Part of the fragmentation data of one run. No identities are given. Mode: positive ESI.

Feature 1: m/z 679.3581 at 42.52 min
Main peaks (25-100%) | 661.542 662.547 594.385 621.549 619.935
Other peaks (0-25%) | 623.522 619.305 184.129 635.867 536.544

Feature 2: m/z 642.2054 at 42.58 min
Main peaks (25-100%) | 593.107 371.059 355.009 624.478 445.195
Other peaks (0-25%) | 607.308 623.463 625.568 223.027 556.969

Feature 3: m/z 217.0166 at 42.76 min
Main peaks (25-100%) | 157.115 199.057 173.064 155.059
Other peaks (0-25%) | 115.064 161.153 129.149 157.865 176.047 114.016

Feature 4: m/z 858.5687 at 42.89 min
Main peaks (25-100%) | 673.610 659.646 800.721 798.173 771.653 503.287 814.762 773.562 840.696 823.805

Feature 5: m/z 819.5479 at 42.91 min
Main peaks (25-100%) | 634.741 481.271 801.902 459.333
Other peaks (0-25%) | 633.701 690.496 383.364 578.343 507.404 731.602

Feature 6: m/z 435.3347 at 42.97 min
Main peaks (25-100%) | 417.352 377.316 290.129 276.121 291.088 127.015 140.988 128.010
Other peaks (0-25%) | 277.114 85.069

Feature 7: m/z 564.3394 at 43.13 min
Main peaks (25-100%) | 219.174 260.163 346.175

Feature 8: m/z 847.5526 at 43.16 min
Main peaks (25-100%) | 219.174
Other peaks (0-25%) | 205.158 552.343 334.175 97.063 770.511 163.111

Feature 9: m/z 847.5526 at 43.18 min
Main peaks (25-100%) | 770.593 552.381 662.700
Other peaks (0-25%) | 219.109 769.956 798.628 812.580 580.349 524.315 468.228

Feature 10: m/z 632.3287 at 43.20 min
Main peaks (25-100%) | 614.719 562.272 440.501 615.489 563.138 574.671 576.404 613.696 572.504 571.318

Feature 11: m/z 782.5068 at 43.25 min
Main peaks (25-100%) | 219.174 260.163 184.073 346.175
Other peaks (0-25%) | 303.169 146.981 599.499 577.516

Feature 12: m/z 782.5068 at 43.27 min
Main peaks (25-100%) | 564.345 260.108 723.547 346.158
Other peaks (0-25%) | 219.088 303.207 599.521 183.991 764.655 597.616

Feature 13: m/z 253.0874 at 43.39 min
Main peaks (25-100%) | 235.131 211.010 194.988 193.018 59.090
Other peaks (0-25%) | 196.173 236.212 225.246 217.179 194.146

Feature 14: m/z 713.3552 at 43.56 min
Main peaks (25-100%) | 696.459 695.601 650.251
Other peaks (0-25%) | 653.308 694.793 654.517 629.261 671.064 589.538 677.690

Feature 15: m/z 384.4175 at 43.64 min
Main peaks (25-100%) | 212.166 366.341
Other peaks (0-25%) | 367.404 323.354 356.333 337.306 103.050 213.224 216.208 328.347

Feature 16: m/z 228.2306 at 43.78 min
Main peaks (25-100%) | 210.166 211.146 186.119 193.234
Other peaks (0-25%) | 128.153 88.003 170.051 111.973 175.124 102.074

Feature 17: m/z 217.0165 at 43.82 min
Main peaks (25-100%) | 157.063 199.182 155.071 173.132
Other peaks (0-25%) | 176.016 175.094 129.171 158.127 115.093 111.074

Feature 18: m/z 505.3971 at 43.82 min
Main peaks (25-100%) | 128.953 333.848 95.085 275.725 316.189 123.117 270.730 159.977 472.356 128.009

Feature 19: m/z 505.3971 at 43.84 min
Main peaks (25-100%) | 487.496 488.365
Other peaks (0-25%) | 496.892 447.529 445.511 420.972 469.438 407.301 449.394 473.512

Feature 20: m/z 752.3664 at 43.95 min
Main peaks (25-100%) | 183.968
Other peaks (0-25%) | 735.575 734.649 654.600 709.900 392.341 731.660

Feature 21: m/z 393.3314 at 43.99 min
Main peaks (25-100%) | 375.345 393.329
Other peaks (0-25%) | 376.329 357.335 281.245 347.409 291.182 267.230 253.189 249.257

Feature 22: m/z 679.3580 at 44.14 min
Main peaks (25-100%) | 621.382 662.437 661.434 623.488
Other peaks (0-25%) | 619.529 340.028 636.747 605.421 341.116 635.621

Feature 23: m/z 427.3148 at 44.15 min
Main peaks (25-100%) | 427.318
Other peaks (0-25%) | 111.044 217.122 101.059 129.054 189.091 164.919 409.352 188.961 236.849

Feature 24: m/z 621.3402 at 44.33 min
Main peaks (25-100%) | 621.346
Other peaks (0-25%) | 415.178 225.067 239.082 509.183 229.098 337.192 271.205 279.113 453.121

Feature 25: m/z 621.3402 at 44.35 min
Main peaks (25-100%) | 415.210 565.284
Other peaks (0-25%) | 509.213 239.025 225.001 337.216 335.174 229.080 271.182 416.264

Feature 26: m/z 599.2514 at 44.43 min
Main peaks (25-100%) | 313.227 581.587 582.333
Other peaks (0-25%) | 225.195 339.888 580.740 269.245 591.189 543.364 203.165

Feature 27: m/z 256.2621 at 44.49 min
Main peaks (25-100%) | 239.118 238.233 221.183
Other peaks (0-25%) | 220.204 196.146 88.121 214.242 228.151 181.098 200.151

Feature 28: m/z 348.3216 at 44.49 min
Main peaks (25-100%) | 348.322
Other peaks (0-25%) | 330.315 230.137 206.976 242.016 332.000 140.907 97.062 165.148 90.046

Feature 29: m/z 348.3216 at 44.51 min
Main peaks (25-100%) | 330.324 331.263 274.143
Other peaks (0-25%) | 306.159 205.144 109.124 304.122 320.388 230.193 333.252

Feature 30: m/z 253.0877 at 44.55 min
Main peaks (25-100%) | 235.129 210.960 194.870 192.950
Other peaks (0-25%) | 196.082 236.275 207.196 217.219 168.929 139.114

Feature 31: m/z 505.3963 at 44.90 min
Main peaks (25-100%) | 487.396 488.473
Other peaks (0-25%) | 497.023 445.383 486.486 431.475 477.570

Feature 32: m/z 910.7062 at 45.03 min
Main peaks (25-100%) | 910.713 892.911 826.600 650.457 879.568 823.527 651.585 822.663 824.934 800.909

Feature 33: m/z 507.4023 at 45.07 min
Main peaks (25-100%) | 489.496
Other peaks (0-25%) | 447.386 490.562 471.433 450.253 225.090 433.434 421.508 488.533 448.451

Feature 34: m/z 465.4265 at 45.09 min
Main peaks (25-100%) | 393.395 375.377
Other peaks (0-25%) | 411.398 447.439

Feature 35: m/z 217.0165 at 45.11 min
Main peaks (25-100%) | 157.023 173.056 199.121 155.003
Other peaks (0-25%) | 157.952 176.046 189.139 175.111 130.033 111.086

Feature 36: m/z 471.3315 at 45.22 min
Main peaks (25-100%) | 471.333 330.174 329.171
Other peaks (0-25%) | 171.005 331.177 172.008 189.015 206.976

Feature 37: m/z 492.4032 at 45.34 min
Main peaks (25-100%) | 447.293
Other peaks (0-25%) | 474.447 475.405

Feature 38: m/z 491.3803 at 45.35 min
Main peaks (25-100%) | 123.117 133.086 170.827 339.667 141.932 109.101 271.145 469.404 252.769 291.213

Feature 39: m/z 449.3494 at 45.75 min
Main peaks (25-100%) | 141.040 290.163 142.058 291.143 309.193 308.229 85.071 289.124 99.025 431.390

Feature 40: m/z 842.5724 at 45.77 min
Main peaks (25-100%) | 824.619 657.761 782.632 680.695 500.653 262.271 486.293 393.137 518.629 825.656

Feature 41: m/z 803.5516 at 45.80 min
Main peaks (25-100%) | 219.109 220.093 786.556
Other peaks (0-25%) | 221.073 785.902 730.480 203.037 204.067 784.811 729.707

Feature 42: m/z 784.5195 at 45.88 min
Main peaks (25-100%) | 184.073 219.174
Other peaks (0-25%) | 220.177 203.142 260.164 163.111 346.177 339.287 347.181 261.167

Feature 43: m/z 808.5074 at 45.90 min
Main peaks (25-100%) | 152.006 370.173 371.176 219.174 808.511 241.156 220.177 589.342 242.159
Other peaks (0-25%) | 588.339

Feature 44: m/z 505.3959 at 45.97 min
Main peaks (25-100%) | 487.453
Other peaks (0-25%) | 488.487 447.451 469.565 496.844 445.440 446.430 444.724 449.410 459.470

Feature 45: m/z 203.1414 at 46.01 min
Main peaks (25-100%) | 185.164 161.070 175.029 143.111 133.123 157.107 145.057
Other peaks (0-25%) | 186.208 147.095 161.929

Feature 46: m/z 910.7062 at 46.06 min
Main peaks (25-100%) | 692.278 474.147 791.549 650.559 648.579 649.566 850.565 691.403 892.831
Other peaks (0-25%) | 282.961

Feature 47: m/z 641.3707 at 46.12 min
Main peaks (25-100%) | 623.527 194.902 517.500 624.599 583.465
Other peaks (0-25%) | 495.380 581.485 585.430 567.424 565.593

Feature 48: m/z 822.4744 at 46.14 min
Main peaks (25-100%) | 604.374
Other peaks (0-25%) | 766.552 804.635 623.609 763.760 386.227 586.423 724.661 460.451 483.409

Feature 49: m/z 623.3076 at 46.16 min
Main peaks (25-100%) | 606.147 267.216 321.964
Other peaks (0-25%) | 567.290 604.480 249.184 565.476 511.247

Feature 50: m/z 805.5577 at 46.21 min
Main peaks (25-100%) | 588.417 370.219
Other peaks (0-25%) | 241.154

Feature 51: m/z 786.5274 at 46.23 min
Main peaks (25-100%) | 768.675 184.060 701.626 601.649 769.657
Other peaks (0-25%) | 727.411 743.557 645.668 777.774 725.676

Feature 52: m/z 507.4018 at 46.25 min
Main peaks (25-100%) | 489.415
Other peaks (0-25%) | 490.538 447.393 450.049 471.496 407.447 461.468 448.434 449.345 336.403

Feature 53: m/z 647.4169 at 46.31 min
Main peaks (25-100%) | 591.357 647.420 535.295
Other peaks (0-25%) | 479.233

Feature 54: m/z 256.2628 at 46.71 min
Main peaks (25-100%) | 239.291 221.238
Other peaks (0-25%) | 196.206 88.078 214.163 129.172 186.203 141.063 209.256 197.114

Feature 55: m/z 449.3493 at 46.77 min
Main peaks (25-100%) | 290.149 291.118 141.033 142.033 289.149 85.047 309.165 308.159 99.115
Other peaks (0-25%) | 431.410

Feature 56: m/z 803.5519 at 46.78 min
Main peaks (25-100%) | 184.073 219.174 220.177
Other peaks (0-25%) | 221.180 185.076 803.548

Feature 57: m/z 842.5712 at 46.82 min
Main peaks (25-100%) | 824.725 393.023 657.729 741.561 726.684 463.312 784.668 757.480
Other peaks (0-25%) | 782.516 783.740

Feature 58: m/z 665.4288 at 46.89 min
Main peaks (25-100%) | 647.497 609.418
Other peaks (0-25%) | 591.442 648.244 553.350

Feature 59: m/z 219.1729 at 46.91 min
Main peaks (25-100%) | 203.238 201.139 159.166 135.094 177.212
Other peaks (0-25%) | 141.084 202.130 178.081 145.090 161.047

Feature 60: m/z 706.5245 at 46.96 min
Main peaks (25-100%) | 184.073
Other peaks (0-25%) | 185.076 186.077 706.528

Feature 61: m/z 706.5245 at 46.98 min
Main peaks (25-100%) | 183.984
Other peaks (0-25%) | 184.992 185.971 633.479 470.422 688.603 437.787

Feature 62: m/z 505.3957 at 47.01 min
Main peaks (25-100%) | 487.367 488.416
Other peaks (0-25%) | 445.271 285.175 401.328 431.480 419.348 434.027 490.486 448.754

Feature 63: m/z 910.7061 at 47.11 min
Main peaks (25-100%) | 910.720 892.805 650.668 726.700 826.765 893.782 852.559 851.405
Other peaks (0-25%) | 725.526 283.094

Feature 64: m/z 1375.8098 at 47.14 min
Main peaks (25-100%) | 1350.749 1167.001 1290.639 1345.936 844.772 1067.051 1291.753 1355.684 507.389 793.912

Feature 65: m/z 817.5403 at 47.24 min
Main peaks (25-100%) | 219.173 198.973
Other peaks (0-25%) | 184.072 537.253 163.111 216.984 515.273 308.123 325.209 463.215

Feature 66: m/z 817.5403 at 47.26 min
Main peaks (25-100%) | 219.129 744.482 688.346
Other peaks (0-25%) | 632.407 576.307 198.909 526.373 799.719 203.155 537.286

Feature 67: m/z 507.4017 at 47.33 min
Main peaks (25-100%) | 489.467 364.876 109.100 346.862 123.116 458.971 200.860 292.215 345.879 170.158

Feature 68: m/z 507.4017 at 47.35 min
Main peaks (25-100%) | 489.457
Other peaks (0-25%) | 327.331 207.094 490.428 447.297 471.539 450.117 461.466 451.329 300.317

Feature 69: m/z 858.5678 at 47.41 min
Main peaks (25-100%) | 184.073
Other peaks (0-25%) | 858.574 283.017 207.996 771.485 185.076 683.986 452.017 566.592 298.117

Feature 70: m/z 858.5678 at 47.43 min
Main peaks (25-100%) | 840.546 673.713 800.614 771.542 799.493 282.995 841.570 184.034 659.665 598.588

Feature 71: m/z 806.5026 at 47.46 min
Main peaks (25-100%) | 806.504
Other peaks (0-25%) | 370.172 588.338 184.073 152.006 219.174 241.156 309.278 199.169

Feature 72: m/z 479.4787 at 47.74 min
Main peaks (25-100%) | 461.474 151.076 407.414 193.118 389.439 109.021 123.019 443.512 125.053 111.063

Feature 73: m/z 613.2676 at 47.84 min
Main peaks (25-100%) | 596.125 239.167 339.964
Other peaks (0-25%) | 327.269 594.465

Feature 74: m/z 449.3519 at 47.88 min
Main peaks (25-100%) | 449.358 149.023 150.026
Other peaks (0-25%) | 151.028 337.233 123.116 95.085

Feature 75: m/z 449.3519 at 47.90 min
Main peaks (25-100%) | 290.161 309.175 291.119 141.060 148.958 308.174 142.066 149.932 431.444 289.188

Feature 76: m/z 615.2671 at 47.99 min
Main peaks (25-100%) | 598.198 239.204
Other peaks (0-25%) | 342.052 240.211 241.204 328.346 596.729 340.113 327.284 341.045

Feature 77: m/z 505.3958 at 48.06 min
Main peaks (25-100%) | 487.483 488.482
Other peaks (0-25%) | 445.538 429.418 469.691 462.342 407.413 363.266 393.382 359.255

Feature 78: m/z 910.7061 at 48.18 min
Main peaks (25-100%) | 283.017
Other peaks (0-25%) | 628.534 284.021 650.514 265.007

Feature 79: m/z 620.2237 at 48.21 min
Main peaks (25-100%) | 433.275 565.191 602.562 601.649 603.432 562.676 561.613
Other peaks (0-25%) | 559.635 560.574 509.368

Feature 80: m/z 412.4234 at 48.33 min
Main peaks (25-100%) | 394.412 395.365 301.170 300.288
Other peaks (0-25%) | 352.272 377.399 217.081 342.380 156.189 338.312

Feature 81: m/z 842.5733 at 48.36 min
Main peaks (25-100%) | 768.507 824.610
Other peaks (0-25%) | 741.632 657.691 783.597 784.658 578.341 393.221 767.656 464.355

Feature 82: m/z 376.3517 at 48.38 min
Main peaks (25-100%) | 358.275 359.367 222.231
Other peaks (0-25%) | 320.711 316.357 318.180 331.396 291.171 280.349 152.123

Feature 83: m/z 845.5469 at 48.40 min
Main peaks (25-100%) | 585.584
Other peaks (0-25%) | 505.250 827.682 660.667 559.558 461.316

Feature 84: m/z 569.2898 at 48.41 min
Main peaks (25-100%) | 457.167
Other peaks (0-25%) | 401.105 513.230

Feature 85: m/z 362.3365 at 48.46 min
Main peaks (25-100%) | 344.331 318.356 345.357 320.215
Other peaks (0-25%) | 334.334 123.060 226.896 304.283 343.308 250.115

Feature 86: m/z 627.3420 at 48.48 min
Main peaks (25-100%) | 314.931 339.278 609.508 341.419 342.314
Other peaks (0-25%) | 584.933 608.590 610.460 345.353 540.852

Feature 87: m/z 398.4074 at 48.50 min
Main peaks (25-100%) | 380.374 299.091 381.398
Other peaks (0-25%) | 328.354 354.414 338.143 199.005 340.285 366.407 268.320

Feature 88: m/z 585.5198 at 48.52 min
Main peaks (25-100%) | 529.391
Other peaks (0-25%) | 567.568 269.184 473.368 568.516 530.405 281.302 287.303

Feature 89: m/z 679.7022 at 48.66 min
Main peaks (25-100%) | 184.073
Other peaks (0-25%) | 567.323 185.077 511.258 623.381 340.005 495.264 661.443

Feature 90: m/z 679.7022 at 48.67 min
Main peaks (25-100%) | 340.348 623.409
Other peaks (0-25%) | 500.609 262.231 661.586 184.060 567.439 662.572 518.555 502.598

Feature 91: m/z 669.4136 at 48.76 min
Main peaks (25-100%) | 651.705 611.410
Other peaks (0-25%) | 613.459 570.384 650.608 545.623 475.413 567.784 295.288 569.387

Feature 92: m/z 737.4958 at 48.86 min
Main peaks (25-100%) | 719.650 639.578 596.720 677.661 679.666 718.947 720.642 678.798 171.142
Other peaks (0-25%) | 676.656

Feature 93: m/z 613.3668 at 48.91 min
Main peaks (25-100%) | 501.244 500.241
Other peaks (0-25%) | 445.182 444.179 557.306 499.238 443.174

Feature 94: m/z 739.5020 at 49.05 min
Main peaks (25-100%) | 603.593 265.156 303.200 679.472 475.303 401.319 247.121 321.287 721.619 457.375

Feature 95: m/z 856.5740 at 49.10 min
Main peaks (25-100%) | 183.996 769.735 838.867 671.725 770.668 185.122
Other peaks (0-25%) | 531.680 839.848 657.853 797.669

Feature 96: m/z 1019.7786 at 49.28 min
Main peaks (25-100%) | 1019.771 983.870 881.601
Other peaks (0-25%) | 959.515 1001.714 934.637 984.786 1003.099 704.107 960.281

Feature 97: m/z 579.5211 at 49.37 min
Main peaks (25-100%) | 475.309 266.231 419.343 265.240 523.225 561.592 323.309 239.170
Other peaks (0-25%) | 240.215 267.289

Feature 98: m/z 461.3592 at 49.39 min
Main peaks (25-100%) | 289.082 303.081 141.049 155.083 99.045 307.191 85.048 321.182
Other peaks (0-25%) | 148.956 113.027

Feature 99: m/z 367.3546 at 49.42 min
Main peaks (25-100%) | 367.352 313.309
Other peaks (0-25%) | 95.085 109.101 97.101 295.299 123.116 111.116 137.132 284.330

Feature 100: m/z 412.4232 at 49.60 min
Main peaks (25-100%) | 394.369
Other peaks (0-25%) | 301.120 395.301 216.955 217.927 300.285 352.281 338.348

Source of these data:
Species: Homo sapiens
Instrument: LTQ Orbitrap Velos
Study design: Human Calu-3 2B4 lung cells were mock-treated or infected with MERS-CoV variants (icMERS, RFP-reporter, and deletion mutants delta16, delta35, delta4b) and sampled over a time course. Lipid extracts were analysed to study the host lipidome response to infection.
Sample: time: 18 hours; treatment: MERS-CoV expressing RFP infection; method: lipidomics, positive mode; material: Calu-3 2B4 cells
Dataset: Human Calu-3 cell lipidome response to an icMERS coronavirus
